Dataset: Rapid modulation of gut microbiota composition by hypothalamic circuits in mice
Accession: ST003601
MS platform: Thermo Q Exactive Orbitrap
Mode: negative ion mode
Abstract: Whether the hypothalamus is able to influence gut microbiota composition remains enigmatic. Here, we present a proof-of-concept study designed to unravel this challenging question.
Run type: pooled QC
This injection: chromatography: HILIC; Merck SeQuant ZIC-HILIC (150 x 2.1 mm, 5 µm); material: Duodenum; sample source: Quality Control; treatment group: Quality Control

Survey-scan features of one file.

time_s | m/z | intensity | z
400 | 91.9904 | 9.5e4 | -
403 | 740.5238 | 3.2e5 | -
407 | 714.5095 | 6.0e5 | 1
410 | 833.5202 | 4.9e5 | 1
410 | 514.3474 | 2.6e5 | -
410 | 514.3588 | 1.6e5 | -
413 | 128.8251 | 3.1e5 | -
413 | 861.5534 | 2.4e5 | 1
413 | 271.1269 | 1.3e5 | -
413 | 79.9566 | 6.5e4 | -
416 | 496.2717 | 1.1e5 | -
416 | 79.9553 | 4.5e4 | -
420 | 706.3136 | 5.4e5 | 1
420 | 218.0496 | 3.5e5 | -
420 | 137.0004 | 3.2e4 | -
423 | 182.9826 | 3.3e5 | -
423 | 91.0283 | 2.3e5 | -
423 | 248.0799 | 1.5e5 | -
423 | 168.0676 | 1.1e5 | -
423 | 124.9562 | 1.0e5 | -
423 | 138.0208 | 9.6e4 | -
423 | 100.0049 | 9.5e4 | -
423 | 139.0048 | 7.4e4 | -
423 | 114.0208 | 5.1e4 | -
423 | 183.0553 | 4.9e4 | -
426 | 320.9599 | 6.7e5 | -
426 | 134.8663 | 6.3e5 | -
426 | 208.9864 | 5.2e5 | -
426 | 297.0462 | 4.4e5 | 1
426 | 136.8644 | 3.3e5 | -
426 | 210.9837 | 3.2e5 | -
426 | 383.0469 | 2.7e5 | -
426 | 230.9984 | 2.5e5 | -
426 | 257.0778 | 2.4e5 | -
426 | 276.0359 | 2.0e5 | -
426 | 147.0309 | 1.9e5 | -
426 | 723.4798 | 1.8e5 | 2
426 | 228.9824 | 1.7e5 | -
426 | 91.9908 | 1.5e5 | -
426 | 322.9570 | 1.2e5 | -
426 | 354.9211 | 1.2e5 | -
426 | 183.0052 | 1.1e5 | -
426 | 72.9932 | 9.3e4 | -
426 | 279.0354 | 9.1e4 | -
426 | 63.5051 | 8.7e4 | -
426 | 250.0029 | 8.2e4 | -
426 | 171.0786 | 7.6e4 | -
426 | 255.0125 | 7.6e4 | -
426 | 165.0315 | 6.7e4 | -
426 | 133.0202 | 5.7e4 | -
426 | 295.0307 | 5.6e4 | -
426 | 169.0153 | 5.1e4 | -
426 | 96.9611 | 4.9e4 | -
426 | 88.0045 | 3.9e4 | -
426 | 286.1406 | 3.9e4 | -
426 | 435.2519 | 3.1e4 | -
429 | 71.0139 | 4.5e5 | -
429 | 342.2400 | 3.6e5 | -
429 | 135.9722 | 3.4e5 | -
429 | 169.0517 | 3.0e5 | 1
429 | 66.0097 | 2.6e5 | -
429 | 221.0306 | 2.0e5 | -
429 | 83.0255 | 2.0e5 | -
429 | 254.0293 | 2.0e5 | -
429 | 263.0406 | 1.7e5 | -
429 | 227.0087 | 1.7e5 | -
429 | 254.0265 | 1.3e5 | -
429 | 352.9240 | 1.0e5 | -
429 | 292.0307 | 9.7e4 | -
429 | 113.0006 | 9.5e4 | -
429 | 138.0321 | 8.4e4 | -
429 | 127.0050 | 8.3e4 | -
429 | 126.0210 | 7.8e4 | -
429 | 433.2361 | 6.4e4 | -
429 | 91.0167 | 6.0e4 | -
429 | 228.9013 | 4.3e4 | -
429 | 767.5449 | 4.3e4 | -
429 | 136.9926 | 4.0e4 | -
429 | 191.9948 | 3.7e4 | -
429 | 139.0160 | 3.6e4 | -
429 | 666.1641 | 3.5e4 | -
433 | 178.8163 | 6.8e5 | -
433 | 180.8138 | 3.2e5 | -
433 | 130.9311 | 1.3e5 | -
433 | 409.2358 | 9.0e4 | -
433 | 156.0062 | 5.1e4 | -
433 | 69.0094 | 4.7e4 | -
433 | 437.2674 | 4.4e4 | -
433 | 115.0414 | 4.3e4 | -
433 | 150.9926 | 4.2e4 | -
433 | 229.0876 | 3.3e4 | -
433 | 106.0238 | 3.3e4 | -
433 | 143.0361 | 3.0e4 | -
433 | 127.0526 | 2.9e4 | -
436 | 126.9236 | 6.1e5 | -
436 | 80.9653 | 5.6e5 | -
436 | 124.9256 | 5.2e5 | -
436 | 199.9974 | 5.1e5 | -
436 | 834.5295 | 5.1e5 | 1
436 | 176.8182 | 3.4e5 | -
436 | 252.9354 | 3.1e5 | -
436 | 254.9333 | 3.0e5 | -
436 | 91.0274 | 2.4e5 | -
436 | 340.2245 | 8.8e4 | -
436 | 140.0365 | 7.1e4 | -
436 | 122.0260 | 6.4e4 | -
436 | 124.0164 | 5.7e4 | -
436 | 85.0047 | 3.6e4 | -
439 | 187.0386 | 4.2e5 | -
439 | 214.0574 | 2.3e5 | -
439 | 241.9802 | 1.4e5 | -
439 | 812.5397 | 1.4e5 | -
439 | 162.9835 | 1.1e5 | -
439 | 287.6116 | 1.1e5 | -
439 | 152.9874 | 1.0e5 | -
439 | 133.0102 | 7.0e4 | -
439 | 110.0009 | 4.7e4 | -
439 | 117.0571 | 4.4e4 | -
439 | 155.0474 | 2.5e4 | -
442 | 330.0690 | 6.2e5 | -
442 | 303.0501 | 6.0e5 | -
442 | 73.0296 | 3.1e5 | -
442 | 130.0521 | 2.7e5 | -
442 | 90.9809 | 2.6e5 | -
442 | 305.0469 | 2.1e5 | -
442 | 315.0392 | 2.1e5 | -
442 | 146.0470 | 1.6e5 | -
442 | 84.9912 | 8.6e4 | -
442 | 82.9613 | 8.3e4 | -
442 | 154.0157 | 8.0e4 | -
442 | 133.0208 | 7.4e4 | -
442 | 360.0968 | 7.1e4 | -
442 | 131.0725 | 7.1e4 | -
442 | 144.9246 | 6.8e4 | -
442 | 178.0519 | 6.4e4 | -
442 | 133.0515 | 6.4e4 | -
442 | 187.0985 | 6.3e4 | -
442 | 173.0575 | 4.2e4 | -
442 | 148.0251 | 4.1e4 | -
442 | 116.9299 | 3.2e4 | -
446 | 149.0465 | 3.9e5 | -
446 | 160.0448 | 3.2e5 | -
446 | 150.0363 | 2.6e5 | -
446 | 328.2241 | 1.9e5 | -
446 | 279.2328 | 1.6e5 | -
446 | 172.0989 | 1.2e5 | -
446 | 144.9930 | 1.1e5 | -
446 | 126.9062 | 9.1e4 | -
446 | 118.9053 | 8.9e4 | -
446 | 158.0833 | 8.7e4 | -
446 | 177.0414 | 7.3e4 | -
446 | 125.0001 | 7.3e4 | -
446 | 193.0362 | 7.1e4 | -
446 | 63.9925 | 7.0e4 | -
446 | 161.0104 | 6.8e4 | -
446 | 107.9951 | 5.3e4 | -
446 | 281.2484 | 5.1e4 | -
446 | 293.1757 | 5.1e4 | -
446 | 325.2385 | 4.9e4 | -
446 | 311.1684 | 4.8e4 | -
446 | 145.0630 | 4.8e4 | -
446 | 327.2332 | 4.8e4 | -
446 | 115.0162 | 3.6e4 | -
446 | 253.1445 | 3.5e4 | -
446 | 295.2280 | 3.5e4 | -
446 | 158.0582 | 2.9e4 | -
446 | 400.2790 | 2.7e4 | -
449 | 266.0879 | 4.6e5 | -
449 | 503.1779 | 3.3e5 | -
449 | 256.0593 | 2.7e5 | -
449 | 154.9997 | 2.3e5 | -
449 | 313.2384 | 6.9e4 | -
449 | 205.0359 | 6.7e4 | -
449 | 166.0156 | 6.1e4 | -
449 | 255.0123 | 5.8e4 | -
449 | 136.0528 | 5.7e4 | -
449 | 185.0231 | 5.5e4 | -
449 | 91.0182 | 5.0e4 | -
449 | 322.9572 | 5.0e4 | -
449 | 162.8950 | 4.0e4 | -
449 | 138.9719 | 3.9e4 | -
449 | 114.9911 | 3.8e4 | -
449 | 185.0574 | 2.8e4 | -
452 | 207.9947 | 2.0e5 | -
452 | 96.0099 | 1.4e5 | -
452 | 137.0368 | 9.9e4 | -
452 | 159.0673 | 7.3e4 | -
456 | 68.9958 | 7.0e5 | -
456 | 152.0034 | 6.7e5 | -
456 | 187.0385 | 4.4e5 | -
456 | 225.0079 | 4.0e5 | -
456 | 214.0575 | 2.6e5 | -
456 | 82.9723 | 2.6e5 | -
456 | 66.0097 | 2.2e5 | -
456 | 277.0655 | 1.8e5 | -
456 | 338.9723 | 1.4e5 | -
456 | 189.0358 | 1.3e5 | -
456 | 61.9863 | 1.2e5 | -
456 | 135.0197 | 1.1e5 | -
456 | 127.0162 | 1.0e5 | -
